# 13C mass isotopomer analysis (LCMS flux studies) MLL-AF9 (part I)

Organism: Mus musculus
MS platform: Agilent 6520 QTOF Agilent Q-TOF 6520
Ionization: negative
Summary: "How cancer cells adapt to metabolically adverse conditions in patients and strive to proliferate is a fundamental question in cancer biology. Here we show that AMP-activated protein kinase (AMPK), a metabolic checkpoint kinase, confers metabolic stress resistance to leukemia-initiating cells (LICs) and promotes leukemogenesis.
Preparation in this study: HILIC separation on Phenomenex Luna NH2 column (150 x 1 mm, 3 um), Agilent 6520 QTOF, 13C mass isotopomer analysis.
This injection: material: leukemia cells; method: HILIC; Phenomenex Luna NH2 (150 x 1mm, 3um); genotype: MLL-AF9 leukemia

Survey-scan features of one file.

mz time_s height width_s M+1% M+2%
353.047 211 5.4e3 16 27 -
732.518 211 3.2e3 46 - -
218.041 211 2.9e3 50 - -
445.130 211 1.9e3 120 - -
449.223 211 1.7e3 15 - -
703.539 211 1.6e3 40 - -
531.275 212 2.3e3 17 - -
888.541 212 1.6e3 17 - -
862.623 212 1.6e3 55 - -
813.538 212 1.3e3 28 - -
804.529 212 1.3e3 34 56 -
347.089 212 1.2e3 24 - -
484.274 213 5.3e3 19 36 -
241.143 213 2.2e3 12 - -
840.532 213 1.4e3 24 - -
733.528 214 3.3e3 24 - -
337.232 214 2.2e3 17 - -
225.183 214 1.6e3 20 - -
785.526 214 1.6e3 40 - -
359.121 214 1.3e3 18 - -
754.539 214 1.3e3 21 - -
711.506 215 2.3e3 39 - -
666.605 215 1.8e3 60 - -
808.557 215 1.5e3 33 - -
849.641 216 2.6e3 22 - -
369.241 216 1.7e3 51 - -
336.238 216 1.5e3 20 - -
643.593 216 1.3e3 37 - -
247.168 216 1.3e3 14 - -
659.566 217 4.3e3 24 - -
766.517 217 2.8e3 13 - -
245.043 217 2.5e3 32 - -
325.168 217 2.4e3 19 - -
794.543 217 1.6e3 7 - -
610.418 217 1.5e3 19 - -
662.590 217 1.5e3 32 - -
673.492 217 1.3e3 32 - -
481.258 218 4.5e3 18 - -
753.549 218 2.0e3 66 - -
443.235 218 1.9e3 14 - -
